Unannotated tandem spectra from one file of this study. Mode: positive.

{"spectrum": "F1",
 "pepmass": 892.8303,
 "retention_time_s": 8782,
 "mz": [59.059,60.055,60.081,61.079,90.976,175.147,226.952,281.192,416.928,549.488,551.499,572.843,585.489,688.818,736.122,892.832],
 "y": [59,338,1000,34,37,65,59,38,23,31,84,49,51,32,20,30]}

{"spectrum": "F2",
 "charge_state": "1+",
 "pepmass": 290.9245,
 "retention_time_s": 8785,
 "mz": [57.071,64.975,71.086,82.958,88.075,89.057,112.969,114.966,114.982,118.083,122.079,124.876,152.873,154.884,168.866,168.896,170.913,180.865,182.879,184.861,184.898,198.874,199.880,214.906,242.245,243.248,254.222,259.113],
 "y": [234,80,497,397,321,136,1000,178,358,175,142,135,335,233,431,86,86,80,375,218,815,120,168,118,993,171,128,270]}

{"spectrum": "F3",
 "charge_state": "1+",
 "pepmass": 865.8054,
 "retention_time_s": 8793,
 "mz": [166.088,173.044,238.078,292.943,482.848,510.843,552.501,568.979,577.508,579.309,580.541,593.885,594.778,608.850,610.924,615.152,627.522,660.704,661.753,662.753,729.683,756.829,769.359,804.001,815.015,832.000,865.803],
 "y": [50,144,116,76,9,41,186,94,47,27,96,25,43,43,22,25,55,75,11,48,65,89,25,126,80,91,1000]}

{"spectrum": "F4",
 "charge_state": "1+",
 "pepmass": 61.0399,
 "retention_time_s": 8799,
 "mz": [44.014,44.049,45.046,45.052,45.253],
 "y": [1000,119,558,336,88]}

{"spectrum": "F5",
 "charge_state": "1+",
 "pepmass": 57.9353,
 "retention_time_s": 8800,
 "mz": [42.034,43.043,43.065,57.935],
 "y": [45,156,8,1000]}

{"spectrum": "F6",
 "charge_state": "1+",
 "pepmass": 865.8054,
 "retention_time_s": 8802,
 "mz": [200.953,213.196,360.899,466.882,526.845,534.897,544.916,552.500,553.514,577.512,578.901,585.766,605.542,638.810,651.504,678.428,730.361,746.461,865.800],
 "y": [146,122,23,32,154,30,42,39,45,130,50,12,105,31,22,104,129,9,1000]}

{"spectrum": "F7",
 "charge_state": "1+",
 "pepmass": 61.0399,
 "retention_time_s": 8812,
 "mz": [44.013,44.052,44.248,45.054,45.080,46.061,61.039],
 "y": [1000,48,52,781,46,534,287]}

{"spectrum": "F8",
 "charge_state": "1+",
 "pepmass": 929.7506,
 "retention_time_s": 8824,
 "mz": [46.066,60.081,64.978,96.921,307.703,391.876,428.968,443.763,498.893,532.854,541.254,574.449,602.500,604.522,630.548,645.497,649.510,658.936,673.514,745.672,780.485,846.808,896.113,912.811,912.974,929.751],
 "y": [249,116,73,86,9,69,45,11,73,36,13,8,43,11,20,10,30,52,49,17,9,8,58,81,6,1000]}

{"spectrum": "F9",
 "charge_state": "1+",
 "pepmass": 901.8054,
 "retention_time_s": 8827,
 "mz": [69.046,71.086,123.116,161.130,176.151,218.198,239.235,289.249,313.274,372.293,513.483,551.496,552.505,577.514,578.250,578.515,600.510,601.518,602.519,603.529,604.535,605.531,606.552,627.535,628.535,838.770,881.940,884.786],
 "y": [264,325,404,523,557,483,439,207,471,213,249,674,708,471,236,1000,580,355,936,628,664,303,224,365,738,356,280,582]}

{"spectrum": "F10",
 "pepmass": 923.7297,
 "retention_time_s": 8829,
 "mz": [43.054,90.976,169.101,287.233,362.927,579.541,623.489,855.350,855.737,856.737,906.051,909.113,921.588,923.726],
 "y": [50,61,24,23,33,33,22,23,1000,224,21,37,30,76]}

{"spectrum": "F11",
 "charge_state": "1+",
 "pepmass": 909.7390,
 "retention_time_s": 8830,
 "mz": [74.096,75.099,123.116,272.112,288.921,346.877,400.951,400.978,569.828,596.946,597.199,599.507,599.555,628.511,639.486,649.509,650.516,662.837,706.837,774.220,832.715,846.741,865.001,869.868,887.573,909.734],
 "y": [161,86,114,32,42,43,49,33,46,87,14,48,8,42,61,44,91,31,27,15,35,25,11,7,58,1000]}

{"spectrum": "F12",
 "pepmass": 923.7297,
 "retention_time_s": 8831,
 "mz": [90.091,90.974,223.147,283.015,322.931,575.498,579.536,855.740,856.493,856.742,857.768,857.939,923.731],
 "y": [49,39,33,25,23,27,21,1000,30,221,35,21,89]}

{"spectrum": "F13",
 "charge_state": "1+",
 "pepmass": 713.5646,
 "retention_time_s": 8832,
 "mz": [202.134,202.181,226.942,360.755,453.352,498.230,509.717,645.192,648.489,664.992,670.243,690.811,713.575],
 "y": [292,14,200,12,73,182,135,249,14,49,230,74,1000]}

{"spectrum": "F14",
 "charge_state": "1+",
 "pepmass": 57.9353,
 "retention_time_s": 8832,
 "mz": [42.034,43.043,55.935,56.049,57.935],
 "y": [361,82,40,12,1000]}

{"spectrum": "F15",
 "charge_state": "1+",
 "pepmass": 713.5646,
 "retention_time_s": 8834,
 "mz": [165.082,226.947,254.237,307.960,324.952,345.239,378.992,509.745,570.947,618.955,630.360,697.110,700.847],
 "y": [450,329,163,201,74,668,950,180,342,813,1000,249,561]}

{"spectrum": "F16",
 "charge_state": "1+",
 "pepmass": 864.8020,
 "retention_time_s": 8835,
 "mz": [161.919,336.919,462.931,524.844,542.127,551.507,660.795,670.987,728.810,728.902,732.962,765.767,781.077,796.605,797.008,829.746,831.514,845.450,845.497,855.822,864.803],
 "y": [144,150,90,184,58,50,79,92,190,12,91,53,83,47,240,12,210,169,39,65,1000]}

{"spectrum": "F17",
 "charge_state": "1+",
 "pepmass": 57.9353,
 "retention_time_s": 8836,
 "mz": [42.034,43.042,57.935],
 "y": [573,75,1000]}

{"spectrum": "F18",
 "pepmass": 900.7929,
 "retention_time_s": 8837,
 "mz": [57.071,109.099,158.956,161.130,203.177,205.195,217.194,261.217,271.245,289.250,313.274,315.267,551.500,577.517,578.523,579.521,599.501,601.519,602.521,603.531,604.537,605.547,627.530,628.525,832.573,883.773,884.778,900.798],
 "y": [123,140,123,109,164,249,183,315,167,257,198,219,411,776,108,141,251,351,163,588,132,400,467,163,123,539,362,1000]}

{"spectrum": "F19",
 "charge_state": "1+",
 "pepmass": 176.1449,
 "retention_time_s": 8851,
 "mz": [44.050,59.989,68.046,72.081,82.072,98.937,100.111,100.954,102.952,105.069,118.121,131.061,134.095,144.120,148.102,158.131],
 "y": [235,27,88,633,188,91,1000,44,220,21,242,144,249,118,37,161]}

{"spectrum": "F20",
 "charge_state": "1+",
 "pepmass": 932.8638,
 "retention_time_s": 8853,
 "mz": [83.085,100.112],
 "y": [44,1000]}

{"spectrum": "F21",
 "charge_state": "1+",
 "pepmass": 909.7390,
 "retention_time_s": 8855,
 "mz": [74.096,77.074,93.071,226.945,283.018,315.002,317.275,336.921,492.888,540.943,630.544,649.521,700.442,832.520,861.062,909.727],
 "y": [53,10,21,31,18,15,10,14,15,35,22,53,57,10,36,1000]}

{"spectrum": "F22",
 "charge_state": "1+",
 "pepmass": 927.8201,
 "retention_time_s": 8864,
 "mz": [46.067,109.103,138.133,147.111,262.228,263.235,272.238,339.276,368.319,472.167,599.495,600.508,601.521,602.520,603.525,628.537,629.546,630.373,630.553,630.609,631.548,649.573,730.606,881.887,892.788,910.779,911.011,927.818],
 "y": [243,94,57,49,123,136,101,102,116,80,142,111,238,298,170,780,394,107,386,73,158,120,181,107,49,290,72,1000]}

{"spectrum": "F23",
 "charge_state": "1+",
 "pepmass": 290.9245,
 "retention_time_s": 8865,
 "mz": [58.072,60.044,69.051,74.059,82.959,85.972,88.074,96.937,108.884,112.969,114.981,118.087,122.081,124.867,125.883,152.868,168.867,180.866,182.882,184.896,198.873,199.875,211.106,216.949,228.890,242.245,243.251,254.243],
 "y": [203,172,172,196,308,202,117,157,155,1000,225,146,306,123,127,195,687,221,360,927,167,205,313,154,170,595,143,161]}

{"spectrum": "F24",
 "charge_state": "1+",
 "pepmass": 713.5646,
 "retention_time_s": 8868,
 "mz": [207.093,226.953,306.889,306.927,345.240,362.924,371.165,424.884,442.041,509.129,509.821,510.126,599.002,622.980,632.822,650.691,666.994,713.572],
 "y": [143,153,243,29,139,87,16,184,62,157,147,43,46,35,165,272,87,1000]}

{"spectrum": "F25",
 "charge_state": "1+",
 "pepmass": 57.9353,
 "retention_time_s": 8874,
 "mz": [40.026,42.035,43.043,56.049,57.935],
 "y": [42,156,83,101,1000]}

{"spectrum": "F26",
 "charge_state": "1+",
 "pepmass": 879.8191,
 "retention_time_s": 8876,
 "mz": [46.066,74.098,237.080,321.222,336.920,356.887,400.994,451.354,465.228,568.779,603.519,629.816,803.218,811.604,816.707,879.823],
 "y": [1000,67,23,61,39,27,43,59,27,36,57,35,44,27,28,148]}

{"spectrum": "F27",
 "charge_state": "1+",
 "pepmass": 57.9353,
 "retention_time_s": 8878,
 "mz": [42.034,43.042,56.050,57.935],
 "y": [107,77,53,1000]}

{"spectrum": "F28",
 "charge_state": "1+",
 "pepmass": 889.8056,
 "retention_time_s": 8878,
 "mz": [57.069,149.132,158.964,226.943,263.239,265.282,327.283,338.274,569.337,576.508,587.500,588.507,589.519,590.522,591.379,591.532,592.533,593.547,601.517,602.519,603.522,604.534,629.515,630.551,729.962,857.607,872.772,889.809],
 "y": [112,288,72,81,188,98,106,75,100,162,180,136,444,724,73,496,1000,251,291,984,119,121,120,89,100,115,125,582]}

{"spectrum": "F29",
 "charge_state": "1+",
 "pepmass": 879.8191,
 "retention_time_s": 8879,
 "mz": [46.066,47.068,266.250,404.914,472.898,540.821,577.514,579.518,580.527,597.573,605.538,811.684,823.976,859.796,879.827],
 "y": [1000,117,79,108,87,53,52,85,87,63,27,21,76,21,187]}

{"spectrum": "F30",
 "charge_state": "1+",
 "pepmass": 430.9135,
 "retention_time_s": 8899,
 "mz": [71.083,81.072,85.101,90.976,95.084,158.964,161.057,164.068,164.115,165.089,166.095,167.069,177.089,181.082,189.122,191.104,193.083,203.148,226.949,235.132,259.170,281.798,294.988,337.823,375.359,385.195,385.312,387.325],
 "y": [125,137,85,1000,91,807,78,115,148,459,105,226,98,64,55,129,226,80,995,239,57,106,211,78,153,68,92,162]}

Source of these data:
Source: Homo sapiens
MS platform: 6545 Q-TOF LC/MS
Study: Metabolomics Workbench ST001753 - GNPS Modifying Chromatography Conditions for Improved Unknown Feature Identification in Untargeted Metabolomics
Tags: GNPS
